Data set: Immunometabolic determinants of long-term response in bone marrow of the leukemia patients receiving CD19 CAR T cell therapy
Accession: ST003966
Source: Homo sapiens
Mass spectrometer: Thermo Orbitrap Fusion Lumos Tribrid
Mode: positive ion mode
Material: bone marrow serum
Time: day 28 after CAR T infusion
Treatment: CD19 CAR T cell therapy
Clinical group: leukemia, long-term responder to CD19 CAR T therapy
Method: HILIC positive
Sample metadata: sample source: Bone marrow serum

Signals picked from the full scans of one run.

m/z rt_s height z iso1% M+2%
337.143 352 1.8e5 - - -
532.252 353 8.4e5 1 35 -
137.046 353 5.5e5 - - -
333.098 353 3.3e5 - - -
439.188 353 2.8e5 - - -
464.283 353 2.7e5 1 29 -
270.170 353 2.4e5 - - -
261.068 353 2.3e5 - - -
266.165 353 1.9e5 - - -
340.285 353 1.9e5 - - -
456.202 354 1.0e6 1 24 -
328.143 354 9.7e5 - - -
85.076 354 2.8e5 - - -
257.150 354 2.2e5 - - -
80.131 355 2.9e5 - - -
456.332 355 1.7e6 1 26 -
430.316 355 5.6e5 1 27 -
111.055 356 6.9e5 - - -
279.093 356 4.2e5 1 19 -
444.332 356 4.0e5 1 21 -
107.049 356 2.9e5 - - -
118.086 356 2.6e5 - - -
141.999 356 2.4e5 - - -
115.087 356 2.1e5 - - -
213.160 357 7.6e5 1 11 -
160.133 358 3.4e5 1 10 -
126.091 358 3.0e5 1 17 -
206.140 358 2.4e5 - - -
207.124 358 2.3e5 - - -
332.243 358 2.1e5 1 18 -
265.177 358 1.2e6 1 12 -
170.129 358 4.3e5 1 12 -
454.316 358 2.8e5 1 33 -
172.097 359 9.0e5 1 7 -
305.248 359 6.2e5 1 19 -
126.091 359 6.2e5 1 8 -
516.316 359 5.2e5 1 31 -
156.113 360 3.7e5 - - -
303.086 360 5.0e5 - - -
122.096 362 3.0e5 - - -
106.086 362 2.9e5 - - -
80.131 362 2.3e5 - - -
304.212 362 1.4e6 1 18 -
336.053 362 3.7e5 - - -
177.044 363 1.1e6 - - -
179.041 363 1.1e6 - - -
430.316 363 1.1e6 1 25 -
713.066 363 1.0e6 1 8 81
711.069 363 9.0e5 1 9 -
338.050 363 7.4e5 - - -
285.047 363 6.5e5 - - -
340.047 363 6.1e5 - - -
717.060 363 4.7e5 - - -
709.072 363 4.5e5 - - -
283.050 363 4.0e5 - - -
287.044 363 3.9e5 - - -
181.038 363 3.1e5 - - -
342.044 363 2.2e5 - - -
446.054 363 2.1e5 1 44 59
339.049 363 1.9e5 - - -
719.057 364 2.0e5 - - -
319.165 364 1.9e6 1 18 2
144.982 364 9.2e5 1 4 45
126.136 365 3.8e5 - - -
208.116 365 1.0e6 1 10 -
207.113 365 9.1e5 - - -
91.054 365 3.3e5 - - -
80.131 365 2.7e5 - - -
106.086 366 4.1e5 - - -
159.149 366 3.8e5 - - -
111.055 366 3.3e5 - - -
266.139 366 4.2e5 - - -
125.107 367 5.4e5 - - -
118.086 367 4.3e5 - - -
464.191 367 3.5e5 1 32 -
540.174 367 2.9e5 - - -
364.142 367 1.8e5 - - -
84.044 368 1.7e6 - - -
91.054 368 1.1e6 1 9 -
248.092 368 8.8e5 1 12 -
124.087 368 7.4e5 - - -
83.060 368 7.0e5 - - -
95.085 368 6.7e5 1 6 -
247.108 368 6.5e5 - - -
137.096 368 6.3e5 1 8 -
129.066 368 6.1e5 - - -
136.076 368 4.1e5 1 13 -
119.086 368 3.9e5 - - -
109.101 368 3.6e5 - - -
302.196 368 3.2e5 - - -
118.065 368 2.9e5 1 8 -
147.076 368 2.9e5 - - -
155.107 368 2.7e5 - - -
537.366 368 2.5e5 - - -
303.074 368 2.3e5 - - -
341.305 368 1.8e5 - - -
603.293 368 5.8e5 1 29 -
126.136 368 5.8e5 - - -
361.274 368 5.4e5 1 24 -
303.087 368 3.7e5 - - -
428.301 368 3.5e5 1 20 -
533.254 368 2.6e5 - - -
194.115 368 2.5e5 - - -
621.303 368 2.5e5 1 37 -
410.181 368 2.2e5 - - -
363.289 368 1.9e5 - - -
149.107 368 1.9e5 - - -
565.351 369 3.1e5 1 33 -
328.143 369 2.3e5 - - -
302.124 369 5.1e5 - - -
305.248 369 2.9e5 1 19 -
117.113 369 2.3e5 - - -
516.316 369 2.2e5 - - -
339.289 369 1.9e5 - - -
318.191 370 2.1e5 - - -
125.107 371 6.3e5 - - -
106.086 371 4.7e5 - - -
337.274 371 4.4e5 1 23 -
199.101 371 3.6e5 - - -
579.293 371 3.0e5 1 33 -
597.303 371 1.8e5 - - -
246.124 371 6.5e5 1 15 -
118.086 372 1.2e6 - - -
129.066 372 3.0e5 - - -
244.154 372 1.4e6 1 9 -
84.044 372 8.6e5 - - -
124.087 372 8.5e5 - - -
184.073 372 8.1e5 - - -
531.317 372 7.8e5 1 23 -
83.060 372 7.8e5 - - -
563.336 372 5.8e5 1 36 -
303.074 372 4.8e5 - - -
248.092 372 4.2e5 - - -
152.071 372 3.6e5 - - -
591.317 372 3.6e5 1 42 -
247.108 372 3.2e5 - - -
283.008 372 2.7e5 - - -
285.006 372 2.6e5 - - -
136.076 372 2.3e5 - - -
89.035 372 2.2e5 - - -
280.137 372 1.8e5 - - -
106.086 373 1.0e6 - - -
126.136 373 5.2e5 1 6 -
132.102 374 3.8e5 - - -
111.055 374 3.8e5 - - -
383.331 374 2.4e5 - - -
160.097 374 1.8e5 - - -
146.118 374 1.9e6 1 8 -
100.112 374 1.1e6 1 7 -
214.063 374 6.1e5 1 14 32
89.071 374 3.2e5 - - -
444.379 374 2.8e5 - - -
152.047 374 2.3e5 - - -
326.146 374 1.9e5 - - -
534.312 375 2.8e5 1 29 -
304.129 375 7.5e5 1 18 -
490.285 375 7.5e5 1 21 -
326.111 375 3.1e5 - - -
156.984 375 2.3e5 - - -
253.105 375 1.9e5 - - -
86.096 376 1.0e6 1 6 -
166.086 376 9.8e5 - - -
134.117 376 4.1e5 - - -
299.139 376 3.3e5 1 19 -
468.272 376 2.8e5 - - -
157.975 376 2.7e5 - - -
130.065 376 1.9e5 - - -
99.066 376 1.8e5 - - -
118.086 376 1.5e6 - - -
83.060 376 8.0e5 - - -
112.051 376 3.2e5 - - -
88.051 376 2.9e5 - - -
74.060 376 2.6e5 - - -
245.100 377 4.3e5 - - -
85.028 377 3.5e5 - - -
223.118 377 3.2e5 - - -
471.256 377 1.9e5 - - -
446.260 378 1.2e6 1 17 -
199.001 378 1.2e6 - - -
89.071 378 3.6e5 - - -
145.134 378 2.9e5 - - -
140.002 378 1.3e6 - - -
105.066 378 4.7e5 - - -
264.127 378 4.4e5 - - -
139.988 378 2.3e5 - - -
120.102 378 2.2e5 - - -
407.189 379 2.8e5 - - -
130.097 379 3.9e5 - - -
385.207 379 3.1e5 - - -
352.306 379 2.2e5 - - -
209.056 380 1.3e6 1 9 -
380.256 380 1.3e6 1 22 -
273.170 380 1.2e6 1 17 -
83.060 380 9.0e5 - - -
331.223 380 7.7e5 1 17 -
532.251 380 6.9e5 - - -
155.045 380 4.8e5 - - -
255.159 380 4.4e5 1 17 -
289.041 380 3.8e5 - - -
291.253 380 3.7e5 - - -
412.285 380 3.5e5 1 32 -
290.196 380 3.2e5 1 17 -
283.033 380 3.2e5 - - -
179.045 380 3.2e5 - - -
311.126 380 2.9e5 - - -
430.295 380 2.3e5 1 26 -
466.316 380 2.1e5 1 45 -
488.298 380 1.9e5 - - -
343.045 380 1.9e5 - - -
362.089 381 8.1e5 1 18 -
105.066 381 7.5e5 1 11 -
115.087 381 6.8e5 - - -
142.086 381 6.0e5 - - -
341.181 381 6.0e5 1 14 -
278.139 381 5.7e5 1 18 -
195.138 381 5.6e5 - - -
88.076 381 5.2e5 - - -
245.983 381 5.1e5 - - -
264.269 381 4.7e5 - - -
197.128 381 4.6e5 - - -
211.144 381 3.8e5 1 18 21
97.076 381 3.7e5 - - -
87.055 381 3.6e5 - - -
219.138 381 3.4e5 - - -
377.166 381 3.0e5 - - -
144.066 381 3.0e5 - - -
363.162 381 2.7e5 - - -
237.149 381 2.5e5 - - -
116.082 381 2.5e5 - - -
225.160 381 2.1e5 - - -
177.127 381 2.1e5 - - -
285.094 381 1.8e5 - - -
89.071 381 6.0e5 - - -
81.045 381 4.2e5 - - -
129.102 381 4.1e5 - - -
414.300 382 1.8e6 1 24 -
454.293 382 4.2e5 1 34 -
266.181 382 3.4e5 - - -
101.071 382 3.3e5 - - -
308.280 382 3.0e5 1 18 -
86.060 382 2.7e5 - - -
202.180 382 1.8e5 - - -
314.181 382 1.3e6 1 11 10
297.155 382 6.2e5 1 12 -
502.337 382 4.4e5 1 30 -
402.285 382 3.9e5 1 29 -
319.136 382 3.0e5 - - -
197.081 382 2.7e5 - - -
204.087 382 2.6e5 - - -
546.254 382 2.3e5 - - -
89.035 383 8.3e5 - - -
244.079 383 5.7e5 - - -
206.140 383 5.6e5 - - -
239.149 383 3.2e5 - - -
246.109 383 3.0e5 - - -
472.152 383 2.9e5 - - -
165.113 383 2.4e5 - - -
125.107 384 9.2e5 - - -
535.305 384 2.0e5 1 32 -
378.240 384 4.6e5 1 19 -
207.124 385 3.7e5 - - -
89.035 385 1.5e6 - - -
191.085 385 9.7e5 1 7 -
181.028 385 9.2e5 - - -
335.279 385 2.5e5 - - -
474.342 386 9.9e5 1 25 -
121.065 386 2.9e5 - - -
460.218 386 2.2e5 - - -
158.012 386 2.2e5 - - -
465.173 386 2.0e5 - - -
257.226 386 3.1e5 - - -
139.123 386 3.0e5 - - -
76.076 386 2.6e5 - - -
140.002 387 1.4e6 - - -
217.105 387 2.5e5 - - -
271.154 387 2.5e5 - - -
128.107 387 2.5e5 - - -
253.143 387 2.2e5 - - -
537.879 387 2.0e5 - - -
74.096 388 1.8e6 - - -
83.060 388 8.0e5 - - -
142.086 388 6.9e5 - - -
110.060 388 3.8e5 - - -
216.171 388 2.6e5 - - -
94.065 388 2.2e5 - - -
138.068 388 1.8e5 - - -
162.907 388 1.8e5 - - -
390.267 388 9.9e5 1 23 5
200.023 388 2.6e5 - - -
293.136 389 1.0e6 - - -
309.110 389 2.2e5 - - -
104.082 389 1.2e6 - - -
167.095 389 6.3e5 - - -
150.063 389 5.0e5 - - -
515.369 389 4.3e5 1 32 -
114.066 389 3.9e5 - - -
152.071 389 3.6e5 - - -
210.050 389 3.2e5 - - -
157.975 389 3.2e5 - - -
242.100 389 2.4e5 - - -
437.236 389 1.9e5 - - -
118.123 390 1.6e6 - - -
228.020 390 6.0e5 - - -
200.997 390 5.6e5 - - -
246.091 390 4.3e5 - - -
370.115 390 4.2e5 - - -
211.053 390 4.0e5 - - -
369.112 390 2.5e5 - - -
337.143 390 2.5e5 - - -
220.118 390 2.4e5 - - -
436.233 390 1.8e5 - - -
274.165 390 1.8e5 - - -
200.128 391 9.4e5 1 14 -
132.102 391 5.6e5 - - -
275.110 391 4.7e5 - - -
472.327 391 4.0e5 - - -
195.113 391 3.0e5 - - -
388.088 391 2.7e5 - - -
282.027 391 2.5e5 - - -
496.340 391 2.2e5 - - -
408.180 391 2.1e5 - - -
445.177 391 2.0e5 - - -
276.181 391 1.7e6 1 18 -
221.092 391 1.5e6 1 14 -
149.060 391 9.2e5 - - -
254.161 391 8.9e5 - - -
130.065 391 8.7e5 - - -
131.049 391 8.1e5 - - -
92.057 391 6.4e5 - - -
335.046 391 5.9e5 - - -
122.081 391 5.4e5 - - -
336.049 391 4.7e5 - - -
253.128 391 4.6e5 - - -
308.148 391 4.4e5 - - -
117.057 391 4.3e5 - - -
115.054 391 4.0e5 - - -
270.155 391 3.1e5 - - -
160.076 391 3.1e5 - - -
409.126 391 3.1e5 - - -
265.058 391 2.7e5 - - -
371.119 391 2.7e5 - - -
332.169 391 2.4e5 - - -
223.055 391 2.0e5 - - -
536.198 391 1.9e5 - - -
352.083 391 1.9e5 - - -
218.092 392 1.6e6 1 12 -
243.053 392 1.6e6 1 11 -
132.081 392 1.3e6 - - -
170.060 392 1.1e6 1 11 -
91.054 392 1.0e6 - - -
409.187 392 8.4e5 - - -
249.061 392 8.0e5 - - -
150.063 392 7.8e5 - - -
132.052 392 7.7e5 1 12 -
107.049 392 7.4e5 - - -
108.052 392 6.8e5 - - -
145.076 392 6.2e5 - - -
143.073 392 5.5e5 - - -
145.084 392 5.4e5 - - -
142.065 392 3.4e5 - - -
307.144 392 3.4e5 - - -
206.095 392 3.3e5 - - -
168.086 392 3.1e5 - - -
102.046 392 2.7e5 - - -
178.287 392 2.6e5 - - -
175.087 392 2.3e5 - - -
221.111 392 1.9e5 - - -
264.054 392 1.8e5 - - -
163.054 392 8.2e5 - - -
130.086 392 3.6e5 - - -
219.076 392 3.0e5 - - -
283.030 392 2.9e5 - - -
157.076 392 2.6e5 - - -
204.020 392 1.8e5 - - -
122.081 393 3.4e5 - - -
230.186 394 4.4e5 - - -
139.050 394 2.4e5 - - -
166.157 394 1.9e5 - - -
623.253 395 1.5e6 1 34 -
622.249 395 1.2e6 - - -
661.260 395 5.1e5 - - -
301.061 395 3.4e5 - - -
248.043 395 3.3e5 - - -
186.993 395 1.9e5 - - -
313.061 395 3.6e5 - - -
275.197 395 2.6e5 - - -
280.154 395 1.8e5 - - -
94.065 396 8.3e5 - - -
303.120 396 7.9e5 - - -
136.076 396 6.2e5 - - -
133.099 396 3.0e5 - - -
116.071 396 1.9e5 - - -
281.138 396 1.6e6 1 15 -
525.330 396 1.4e6 1 26 -
235.133 396 4.1e5 - - -
665.255 396 4.0e5 - - -
188.139 396 3.9e5 - - -
586.250 396 3.0e5 - - -
83.086 396 3.0e5 - - -
128.071 396 2.9e5 - - -
